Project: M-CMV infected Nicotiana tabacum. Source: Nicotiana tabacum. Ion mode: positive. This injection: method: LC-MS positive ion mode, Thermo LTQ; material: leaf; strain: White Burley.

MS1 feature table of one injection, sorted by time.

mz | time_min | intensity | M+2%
373.4 | 2.68 | 2.4e4 | -
517.2 | 2.69 | 8.3e4 | -
501.7 | 2.69 | 3.7e4 | -
493.5 | 2.69 | 3.2e4 | -
497.7 | 2.69 | 2.9e4 | -
449.8 | 2.69 | 2.3e4 | -
290.4 | 2.69 | 2.3e4 | -
512.8 | 2.69 | 1.9e4 | -
497.1 | 2.70 | 6.0e4 | -
513.7 | 2.70 | 1.9e4 | -
401.5 | 2.70 | 1.6e4 | -
532.6 | 2.70 | 4.9e4 | -
174.1 | 2.70 | 3.8e4 | -
707.5 | 2.70 | 2.6e4 | -
568.7 | 2.70 | 2.4e4 | -
584.4 | 2.70 | 1.7e4 | -
438.5 | 2.70 | 1.6e4 | -
559.5 | 2.70 | 1.6e4 | -
567.7 | 2.71 | 2.9e4 | -
513.3 | 2.71 | 2.8e4 | -
726.5 | 2.71 | 2.2e4 | -
228.2 | 2.71 | 1.9e4 | -
333.2 | 2.72 | 4.7e4 | -
499.4 | 2.72 | 4.1e4 | -
585.3 | 2.72 | 1.6e4 | -
448.2 | 2.72 | 1.6e4 | -
334.2 | 2.72 | 5.5e4 | -
336.4 | 2.72 | 2.2e4 | -
149.1 | 2.72 | 2.1e4 | -
146.1 | 2.72 | 1.9e4 | -
589.4 | 2.72 | 1.7e4 | -
157.1 | 2.72 | 1.7e4 | -
357.4 | 2.73 | 4.3e4 | -
358.1 | 2.73 | 3.0e4 | -
148.0 | 2.73 | 2.3e4 | -
518.2 | 2.73 | 2.1e4 | -
194.1 | 2.73 | 2.1e4 | -
474.5 | 2.73 | 1.6e4 | -
713.6 | 2.73 | 1.5e4 | -
452.1 | 2.74 | 4.0e4 | -
245.3 | 2.74 | 3.2e4 | -
489.4 | 2.74 | 2.0e4 | -
240.3 | 2.74 | 1.9e4 | -
533.2 | 2.74 | 1.8e4 | -
435.1 | 2.74 | 1.6e4 | -
530.6 | 2.74 | 1.6e4 | -
269.3 | 2.74 | 1.6e4 | -
457.4 | 2.75 | 5.5e4 | -
210.0 | 2.75 | 2.8e4 | -
119.0 | 2.75 | 2.4e4 | -
440.3 | 2.75 | 2.3e4 | -
487.2 | 2.75 | 2.2e4 | -
101.0 | 2.75 | 2.1e4 | -
403.3 | 2.75 | 1.7e4 | -
155.1 | 2.75 | 1.6e4 | -
209.2 | 2.75 | 1.6e4 | -
172.1 | 2.75 | 2.4e4 | -
236.1 | 2.76 | 7.6e4 | -
303.4 | 2.76 | 5.2e4 | -
422.6 | 2.76 | 3.6e4 | -
484.0 | 2.76 | 3.6e4 | -
235.3 | 2.76 | 2.4e4 | -
298.1 | 2.76 | 1.9e4 | -
438.3 | 2.76 | 1.7e4 | -
195.2 | 2.76 | 5.2e4 | -
326.1 | 2.76 | 3.9e4 | -
505.5 | 2.76 | 2.5e4 | -
423.4 | 2.76 | 2.4e4 | -
246.2 | 2.76 | 2.2e4 | -
252.3 | 2.76 | 2.0e4 | -
539.2 | 2.76 | 1.7e4 | -
556.0 | 2.76 | 1.7e4 | -
416.2 | 2.76 | 1.6e4 | -
331.2 | 2.77 | 5.9e4 | -
508.2 | 2.77 | 5.8e4 | -
485.2 | 2.77 | 3.4e4 | -
481.2 | 2.77 | 3.0e4 | -
487.7 | 2.77 | 2.2e4 | -
498.1 | 2.77 | 2.1e4 | -
471.1 | 2.77 | 2.1e4 | -
510.3 | 2.77 | 1.7e4 | -
82.2 | 2.77 | 1.7e4 | -
827.8 | 2.77 | 1.7e4 | -
388.1 | 2.77 | 1.6e4 | -
477.4 | 2.78 | 6.1e4 | -
232.1 | 2.78 | 5.8e4 | -
260.1 | 2.78 | 3.0e4 | -
390.3 | 2.78 | 2.4e4 | -
233.1 | 2.78 | 2.3e4 | -
103.1 | 2.78 | 2.0e4 | -
368.1 | 2.78 | 1.9e4 | -
598.5 | 2.78 | 1.9e4 | -
828.8 | 2.78 | 1.8e4 | -
538.4 | 2.78 | 1.7e4 | -
636.0 | 2.78 | 1.5e4 | -
849.9 | 2.78 | 4.5e4 | -
486.1 | 2.78 | 4.1e4 | -
363.3 | 2.78 | 3.8e4 | -
351.2 | 2.78 | 3.6e4 | -
274.0 | 2.78 | 3.2e4 | -
853.9 | 2.78 | 3.1e4 | -
387.1 | 2.78 | 2.4e4 | -
656.0 | 2.78 | 2.3e4 | -
421.4 | 2.78 | 2.0e4 | -
561.1 | 2.78 | 2.0e4 | -
618.8 | 2.78 | 2.0e4 | -
653.2 | 2.78 | 1.9e4 | -
419.3 | 2.78 | 1.7e4 | -
378.4 | 2.78 | 1.7e4 | -
454.4 | 2.78 | 1.6e4 | -
231.5 | 2.79 | 5.8e4 | -
479.9 | 2.79 | 5.7e4 | -
233.5 | 2.79 | 4.4e4 | -
274.9 | 2.79 | 3.6e4 | -
321.0 | 2.79 | 3.4e4 | -
377.4 | 2.79 | 3.3e4 | -
464.2 | 2.79 | 3.2e4 | -
502.2 | 2.79 | 3.0e4 | -
284.1 | 2.79 | 2.6e4 | -
286.4 | 2.79 | 2.4e4 | -
155.1 | 2.79 | 2.1e4 | -
617.7 | 2.79 | 1.9e4 | -
644.4 | 2.79 | 1.9e4 | -
224.1 | 2.80 | 7.8e4 | -
273.0 | 2.80 | 6.4e4 | -
506.4 | 2.80 | 2.9e4 | -
437.3 | 2.80 | 2.9e4 | -
350.3 | 2.80 | 2.8e4 | -
463.3 | 2.80 | 2.5e4 | -
468.2 | 2.80 | 2.5e4 | -
489.0 | 2.80 | 2.4e4 | -
466.1 | 2.80 | 2.4e4 | -
365.5 | 2.80 | 2.1e4 | -
322.0 | 2.80 | 1.8e4 | -
303.0 | 2.80 | 1.7e4 | -
676.3 | 2.80 | 1.6e4 | -
616.6 | 2.80 | 1.6e4 | -
518.3 | 2.80 | 1.5e4 | -
282.1 | 2.80 | 7.2e4 | -
496.5 | 2.80 | 6.6e4 | -
287.1 | 2.80 | 6.2e4 | -
374.3 | 2.80 | 4.3e4 | -
434.2 | 2.80 | 4.0e4 | -
379.3 | 2.80 | 3.2e4 | -
340.3 | 2.80 | 2.3e4 | -
640.8 | 2.80 | 2.3e4 | -
438.5 | 2.80 | 2.3e4 | -
439.6 | 2.80 | 2.3e4 | -
641.6 | 2.80 | 1.7e4 | -
443.0 | 2.80 | 1.6e4 | -
358.4 | 2.81 | 3.1e4 | -
353.2 | 2.81 | 2.7e4 | -
461.3 | 2.81 | 2.7e4 | -
460.2 | 2.81 | 1.7e4 | -
573.4 | 2.82 | 4.9e4 | -
424.1 | 2.82 | 2.8e4 | -
467.3 | 2.82 | 1.7e4 | -
570.9 | 2.82 | 1.5e4 | -
411.3 | 2.82 | 5.2e4 | -
375.3 | 2.82 | 3.8e4 | -
445.4 | 2.82 | 3.4e4 | -
174.1 | 2.82 | 2.9e4 | -
584.7 | 2.82 | 2.5e4 | -
175.2 | 2.82 | 2.1e4 | -
615.4 | 2.82 | 1.9e4 | -
227.2 | 2.82 | 1.9e4 | -
376.3 | 2.82 | 1.7e4 | -
424.3 | 2.82 | 1.7e4 | -
566.4 | 2.83 | 4.2e4 | -
503.2 | 2.83 | 3.9e4 | -
493.6 | 2.83 | 2.4e4 | -
317.3 | 2.83 | 2.4e4 | -
474.3 | 2.83 | 1.9e4 | -
494.8 | 2.83 | 1.8e4 | -
559.7 | 2.83 | 1.8e4 | -
410.3 | 2.83 | 1.6e4 | -
472.9 | 2.84 | 3.3e4 | -
567.1 | 2.84 | 2.9e4 | -
578.1 | 2.84 | 2.0e4 | -
452.3 | 2.84 | 1.7e4 | -
271.2 | 2.84 | 1.6e4 | -
265.5 | 2.84 | 1.6e4 | -
589.4 | 2.85 | 2.7e4 | -
499.5 | 2.85 | 2.7e4 | -
582.4 | 2.85 | 2.5e4 | -
303.5 | 2.85 | 2.3e4 | -
309.3 | 2.85 | 2.2e4 | -
578.4 | 2.85 | 2.1e4 | -
502.2 | 2.85 | 1.8e4 | -
310.3 | 2.85 | 1.6e4 | -
257.2 | 2.85 | 6.3e4 | -
465.2 | 2.85 | 1.8e4 | -
425.3 | 2.85 | 1.6e4 | -
494.1 | 2.85 | 1.6e4 | -
380.1 | 2.86 | 1.8e4 | -
188.0 | 2.87 | 7.7e4 | -
340.3 | 2.87 | 6.4e4 | -
339.3 | 2.87 | 4.8e4 | -
508.7 | 2.87 | 4.1e4 | -
245.2 | 2.87 | 3.8e4 | -
